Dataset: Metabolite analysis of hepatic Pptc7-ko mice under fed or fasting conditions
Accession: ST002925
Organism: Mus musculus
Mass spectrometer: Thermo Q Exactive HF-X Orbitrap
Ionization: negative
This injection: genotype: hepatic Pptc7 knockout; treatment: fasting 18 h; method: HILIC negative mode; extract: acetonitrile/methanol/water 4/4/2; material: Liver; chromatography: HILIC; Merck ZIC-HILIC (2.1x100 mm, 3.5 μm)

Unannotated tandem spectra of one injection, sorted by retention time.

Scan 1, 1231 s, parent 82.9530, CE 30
pic 66.958 / 4
pic 82.953 / 100

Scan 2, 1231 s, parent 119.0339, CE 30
pic 58.610 / 75
pic 65.476 / 61
pic 68.299 / 76
pic 68.966 / 62
pic 77.473 / 75
pic 77.511 / 100
pic 91.346 / 65
pic 93.061 / 63
pic 94.029 / 69

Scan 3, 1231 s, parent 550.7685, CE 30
pic 87.033 / 2
pic 130.935 / 2
pic 143.184 / 2
pic 194.026 / 2
pic 274.881 / 13
pic 508.810 / 3
pic 532.714 / 4
pic 532.758 / 52
pic 550.769 / 100

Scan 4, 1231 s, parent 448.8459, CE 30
pic 412.825 / 100

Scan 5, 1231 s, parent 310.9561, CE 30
pic 232.924 / 3
pic 274.881 / 100
pic 292.891 / 56

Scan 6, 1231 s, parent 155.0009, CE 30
pic 59.013 / 100
pic 136.936 / 2

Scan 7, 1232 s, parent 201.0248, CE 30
pic 59.013 / 100
pic 157.035 / 11
pic 159.014 / 3
pic 201.025 / 30

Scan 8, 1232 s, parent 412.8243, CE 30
pic 82.953 / 3
pic 254.907 / 1
pic 370.868 / 1
pic 412.825 / 100

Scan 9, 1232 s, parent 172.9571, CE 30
pic 154.946 / 100
pic 172.957 / 13

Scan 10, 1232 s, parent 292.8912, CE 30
pic 232.924 / 22
pic 274.881 / 100
pic 292.891 / 24

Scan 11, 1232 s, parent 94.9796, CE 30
pic 76.969 / 100
pic 94.980 / 25

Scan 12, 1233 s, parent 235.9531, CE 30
pic 59.013 / 2
pic 61.987 / 100
pic 217.909 / 3

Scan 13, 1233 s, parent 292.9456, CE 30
pic 232.924 / 22
pic 274.881 / 100

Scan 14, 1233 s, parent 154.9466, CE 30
pic 59.013 / 100
pic 136.936 / 2
pic 154.946 / 17

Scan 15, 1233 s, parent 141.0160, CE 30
pic 59.013 / 100
pic 64.242 / 17
pic 72.659 / 18
pic 85.792 / 17
pic 89.176 / 18
pic 97.160 / 23
pic 101.058 / 20
pic 110.534 / 19
pic 111.820 / 18
pic 120.377 / 20

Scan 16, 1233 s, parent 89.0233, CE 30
pic 60.992 / 2
pic 71.013 / 2
pic 89.023 / 100

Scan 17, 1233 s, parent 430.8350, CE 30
pic 412.825 / 100

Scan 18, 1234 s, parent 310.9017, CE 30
pic 232.924 / 2
pic 274.881 / 100
pic 292.891 / 55

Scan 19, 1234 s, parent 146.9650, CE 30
pic 53.874 / 7
pic 54.342 / 7
pic 58.364 / 7
pic 61.987 / 100
pic 63.812 / 8
pic 67.311 / 7
pic 70.848 / 7
pic 82.854 / 6
pic 101.299 / 7
pic 105.280 / 7
pic 110.468 / 7
pic 136.848 / 8
pic 137.355 / 7

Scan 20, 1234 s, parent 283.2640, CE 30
pic 201.025 / 2
pic 283.264 / 100

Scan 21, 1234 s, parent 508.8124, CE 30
pic 412.825 / 5
pic 490.802 / 39
pic 508.813 / 100

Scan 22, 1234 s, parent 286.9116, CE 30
pic 232.924 / 100

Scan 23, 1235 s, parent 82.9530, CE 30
pic 66.958 / 4
pic 82.953 / 100

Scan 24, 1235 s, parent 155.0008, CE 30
pic 59.013 / 100
pic 136.936 / 2

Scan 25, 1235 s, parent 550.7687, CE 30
pic 74.049 / 2
pic 107.980 / 2
pic 138.990 / 2
pic 200.958 / 2
pic 268.295 / 2
pic 274.865 / 2
pic 274.880 / 12
pic 427.256 / 2
pic 470.757 / 2
pic 496.821 / 2
pic 532.758 / 60
pic 550.769 / 100

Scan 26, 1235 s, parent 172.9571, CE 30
pic 154.946 / 100
pic 172.957 / 13

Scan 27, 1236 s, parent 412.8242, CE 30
pic 82.953 / 3
pic 254.907 / 1
pic 370.868 / 1
pic 412.825 / 100

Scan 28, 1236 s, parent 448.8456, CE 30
pic 412.825 / 100

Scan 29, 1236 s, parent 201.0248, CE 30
pic 59.013 / 100
pic 157.035 / 12
pic 159.014 / 3
pic 201.025 / 30

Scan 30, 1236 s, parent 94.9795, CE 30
pic 76.969 / 100
pic 94.980 / 27

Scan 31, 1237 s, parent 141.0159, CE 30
pic 59.013 / 100
pic 61.845 / 19
pic 68.692 / 21
pic 79.077 / 17
pic 88.769 / 19
pic 95.694 / 17
pic 104.670 / 17

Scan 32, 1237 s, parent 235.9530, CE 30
pic 59.013 / 2
pic 61.987 / 100
pic 217.909 / 4

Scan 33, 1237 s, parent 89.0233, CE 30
pic 56.923 / 1
pic 60.992 / 2
pic 71.013 / 2
pic 87.008 / 2
pic 89.023 / 100

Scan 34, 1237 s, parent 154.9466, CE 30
pic 59.013 / 100
pic 136.936 / 2
pic 154.946 / 21

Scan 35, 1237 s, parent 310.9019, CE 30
pic 232.924 / 3
pic 274.881 / 100
pic 292.891 / 57

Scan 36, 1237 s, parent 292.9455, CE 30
pic 232.924 / 21
pic 274.881 / 100

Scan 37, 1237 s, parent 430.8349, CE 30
pic 412.825 / 100

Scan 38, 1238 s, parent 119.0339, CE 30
pic 50.881 / 77
pic 61.670 / 75
pic 72.860 / 100
pic 75.084 / 78
pic 80.780 / 69
pic 90.904 / 77
pic 103.802 / 78
pic 107.335 / 73
pic 112.223 / 72

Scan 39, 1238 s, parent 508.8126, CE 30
pic 412.824 / 5
pic 490.802 / 43
pic 508.812 / 100

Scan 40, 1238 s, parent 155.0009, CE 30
pic 59.013 / 100
pic 136.936 / 2
